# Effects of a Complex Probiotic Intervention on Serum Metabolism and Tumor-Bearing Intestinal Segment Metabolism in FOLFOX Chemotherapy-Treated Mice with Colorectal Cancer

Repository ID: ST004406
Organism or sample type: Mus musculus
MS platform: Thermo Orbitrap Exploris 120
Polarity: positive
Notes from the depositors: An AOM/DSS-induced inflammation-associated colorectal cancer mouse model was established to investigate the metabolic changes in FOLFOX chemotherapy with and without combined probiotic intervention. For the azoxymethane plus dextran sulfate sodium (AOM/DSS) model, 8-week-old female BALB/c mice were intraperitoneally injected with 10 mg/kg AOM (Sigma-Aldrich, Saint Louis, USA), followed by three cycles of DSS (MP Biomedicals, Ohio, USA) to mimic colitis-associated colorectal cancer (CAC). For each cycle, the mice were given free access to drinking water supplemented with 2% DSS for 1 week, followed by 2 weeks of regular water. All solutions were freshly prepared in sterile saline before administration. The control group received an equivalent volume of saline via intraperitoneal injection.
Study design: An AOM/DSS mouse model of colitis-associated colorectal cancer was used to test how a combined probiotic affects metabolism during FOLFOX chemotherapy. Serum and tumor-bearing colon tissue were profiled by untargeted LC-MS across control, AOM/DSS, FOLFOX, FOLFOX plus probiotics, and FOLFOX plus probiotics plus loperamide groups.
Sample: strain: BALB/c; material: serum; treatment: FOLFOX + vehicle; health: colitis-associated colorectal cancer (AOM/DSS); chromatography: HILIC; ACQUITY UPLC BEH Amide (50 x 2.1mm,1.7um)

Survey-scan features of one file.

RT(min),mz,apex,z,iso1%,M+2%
0.55,89.619,9.5e6,-,-,-
0.55,816.590,8.9e6,1,47,-
0.55,862.629,8.8e6,1,41,-
0.55,791.617,5.3e6,-,-,-
0.55,89.730,4.9e6,-,-,-
0.55,852.684,4.5e6,1,56,20
0.56,834.600,1.2e9,1,54,19
0.56,832.584,1.7e8,1,52,-
0.56,766.574,5.5e7,1,49,-
0.56,92.734,5.4e7,-,-,-
0.56,794.605,3.8e7,1,51,-
0.56,92.845,2.9e7,-,-,-
0.56,792.589,2.8e7,1,44,-
0.56,838.628,2.6e7,1,39,12
0.56,830.567,2.2e7,1,54,-
0.56,776.558,2.1e7,1,52,-
0.56,796.620,1.9e7,1,48,15
0.56,824.614,1.7e7,1,47,17
0.56,856.581,1.6e7,1,52,-
0.56,848.614,9.3e6,1,61,-
0.56,872.555,8.3e6,1,58,24
0.56,86.952,7.4e6,-,-,-
0.56,780.590,6.7e6,1,67,-
0.56,774.542,3.9e6,1,45,-
0.58,810.600,1.1e9,1,51,18
0.58,90.067,5.1e7,-,-,-
0.58,820.584,4.2e7,1,51,27
0.58,848.555,8.5e6,1,49,20
0.58,89.843,7.0e6,-,-,-
0.59,806.569,1.5e9,1,52,25
0.59,782.569,1.1e9,1,49,-
0.59,89.619,6.9e7,-,-,-
0.59,86.953,5.0e7,-,-,-
0.59,796.584,3.3e7,1,53,24
0.59,87.400,2.9e7,-,-,-
0.59,768.588,2.6e7,1,41,17
0.59,87.064,2.5e7,1,5,-
0.59,804.551,2.2e7,1,49,-
0.59,828.551,2.0e7,1,52,-
0.59,748.527,1.3e7,1,51,-
0.59,752.558,1.1e7,1,48,29
0.59,844.524,1.1e7,1,58,24
0.59,84.285,7.9e6,-,-,-
0.59,724.526,7.1e6,1,41,-
0.59,820.525,6.9e6,1,56,-
0.59,750.541,5.0e6,1,48,-
0.60,784.582,4.3e8,1,41,-
0.60,800.615,2.8e7,1,52,23
0.60,304.299,9.3e6,-,-,-
0.60,824.558,8.8e6,1,46,29
0.60,84.621,7.2e6,-,-,-
0.60,742.574,6.5e6,1,42,-
0.60,787.699,4.9e6,-,-,-
0.60,90.291,4.4e6,-,-,-
0.60,87.625,4.4e6,-,-,-
0.61,786.600,1.4e9,1,49,21
0.61,87.177,1.4e7,-,-,-
0.61,87.288,6.6e6,-,-,-
0.61,787.528,4.3e6,-,-,-
0.62,84.397,7.3e7,-,-,-
0.62,772.584,6.1e7,1,49,-
0.62,780.551,4.2e7,1,49,-
0.62,84.621,2.1e7,-,-,-
0.62,746.606,1.7e7,1,52,11
0.62,744.591,8.3e6,1,55,-
0.62,184.073,7.0e6,-,-,-
0.63,758.569,3.3e9,1,47,-
0.63,760.582,1.3e9,1,38,10
0.63,756.553,2.9e7,1,53,-
0.63,796.526,2.6e7,1,46,-
0.63,759.538,1.7e7,-,-,-
0.63,746.568,1.1e7,1,44,-
0.63,770.568,8.2e6,1,31,-
0.63,81.619,7.8e6,-,-,-
0.63,720.589,6.9e6,1,40,-
0.63,748.583,5.0e6,1,38,-
0.63,84.733,4.1e6,-,-,-
0.63,769.554,3.7e6,2,62,-
0.64,734.569,1.8e8,1,46,11
0.64,732.553,2.3e7,1,48,-
0.64,744.553,1.5e7,1,45,-
0.64,730.537,4.7e6,1,43,-
0.64,81.731,3.9e6,-,-,-
0.65,372.243,5.1e6,-,-,-
0.66,706.536,5.1e6,1,46,-
0.66,720.553,3.8e6,-,-,-
0.67,703.576,6.8e6,1,43,17
0.67,716.523,4.2e6,1,39,-
0.73,74.096,1.2e7,-,-,-
0.76,230.248,1.1e7,1,15,-
0.76,111.055,4.6e6,1,6,-
0.82,192.048,5.0e6,1,11,5
0.83,74.096,1.2e7,-,-,-
0.86,74.096,1.2e7,-,-,-
0.92,111.055,3.8e6,-,-,-
0.95,74.096,1.1e7,-,-,-
0.97,150.112,8.2e6,1,7,-
1.04,235.108,4.5e6,1,12,-
1.05,184.064,5.1e6,1,5,4
1.06,139.050,7.1e6,1,6,-
1.14,74.096,1.2e7,-,-,-
1.15,154.061,5.7e6,1,6,-
1.15,286.103,4.5e6,1,11,-
1.22,285.047,5.6e6,-,-,-
1.23,711.070,3.1e7,1,11,-
1.23,177.043,7.6e6,-,-,-
1.23,179.040,7.0e6,-,-,-
1.23,342.044,5.4e6,-,-,-
1.23,446.053,4.4e6,-,-,-
1.24,114.066,2.9e8,1,0,-
1.24,713.067,3.7e7,1,10,80
1.24,717.061,1.7e7,1,7,41
1.24,709.072,1.6e7,1,10,-
1.24,338.050,1.5e7,-,-,-
1.24,340.047,1.2e7,-,-,-
1.24,336.053,8.1e6,-,-,-
1.25,227.125,2.0e7,1,8,-
1.25,115.069,1.2e7,1,2,-
1.27,1194.090,5.2e6,-,-,-
1.28,1192.093,4.5e6,-,-,-
1.28,1196.088,4.1e6,1,16,66
1.33,810.655,4.0e6,-,-,-
1.46,155.174,8.1e6,1,7,-
1.47,428.374,5.1e6,1,30,5
1.49,426.358,2.7e7,1,29,-
1.52,159.051,5.1e6,1,6,-
1.52,803.606,4.9e6,1,54,-
1.53,805.621,1.8e7,-,-,-
1.55,166.072,4.7e6,1,6,-
1.56,424.342,1.5e7,1,26,-
1.56,806.624,9.5e6,-,-,-
1.57,807.637,4.7e7,1,51,23
1.59,400.342,1.9e7,1,25,4
1.59,398.326,8.7e6,1,24,-
1.62,813.683,1.2e8,1,51,15
1.62,811.668,5.6e7,1,53,-
1.62,800.671,6.1e6,1,69,-
1.62,90.410,5.6e6,-,-,-
1.68,78.175,7.5e6,-,-,-
1.69,785.652,3.6e7,1,51,-
1.69,757.621,3.2e7,1,51,-
1.69,190.050,2.5e7,1,11,-
1.69,783.637,2.0e7,1,48,-
1.69,799.668,1.4e7,-,-,-
1.69,707.592,9.0e6,1,17,-
1.69,194.081,8.3e6,-,-,-
1.69,185.071,5.4e6,-,-,-
1.69,81.401,5.4e6,-,-,-
1.69,396.310,5.0e6,1,27,-
1.69,781.620,4.4e6,1,46,-
1.70,729.590,1.1e8,1,46,-
1.70,78.287,3.0e7,-,-,-
1.70,759.636,2.0e7,1,49,12
1.70,372.311,1.9e7,1,23,4
1.70,370.295,1.8e7,1,26,-
1.70,727.574,1.5e7,1,50,-
1.70,755.605,1.4e7,1,42,-
1.70,745.621,1.3e7,1,48,10
1.70,743.606,6.1e6,1,48,-
1.70,78.399,6.1e6,-,-,-
1.70,753.588,5.4e6,1,43,-
1.70,81.066,5.3e6,-,-,-
1.71,81.290,1.5e7,-,-,-
1.72,731.605,3.3e8,1,46,12
1.72,81.401,6.9e6,-,-,-
1.72,715.575,4.3e6,1,37,-
1.74,717.589,3.7e7,1,43,10
1.75,368.279,6.1e6,1,23,-
1.76,78.175,1.2e8,-,-,-
1.76,741.530,1.9e7,1,46,19
1.76,78.174,1.7e7,-,-,-
1.77,703.574,2.7e9,1,44,11
1.77,701.559,2.3e8,1,42,-
1.77,78.287,5.1e7,-,-,-
1.77,725.556,3.1e7,1,46,-
1.77,78.398,1.2e7,-,-,-
1.77,184.073,1.2e7,1,8,-
1.77,77.952,1.0e7,-,-,-
1.78,722.546,4.2e6,2,103,-
1.78,704.642,4.2e6,-,-,-
1.79,689.558,1.3e8,1,44,9
1.79,78.175,9.7e7,-,-,-
1.79,76.618,5.8e6,-,-,-
1.79,550.387,4.2e6,1,29,-
1.80,568.339,1.7e8,1,34,7
1.80,538.386,8.9e6,1,28,-
1.80,74.096,7.1e6,-,-,-
1.80,300.199,4.6e6,1,16,-
1.81,544.339,1.8e8,1,32,-
1.81,675.543,4.4e7,1,41,10
1.81,608.464,2.5e7,1,35,7
1.81,1067.702,1.6e7,1,55,33
1.81,1091.703,1.0e7,1,65,-
1.81,548.371,5.5e6,1,30,-
1.81,344.279,5.5e6,1,22,-
1.81,566.322,4.1e6,1,37,-
1.82,524.370,6.4e8,1,29,5
1.82,546.354,4.0e7,1,29,-
1.82,1047.733,2.8e7,1,53,17
1.82,562.327,1.0e7,1,27,-
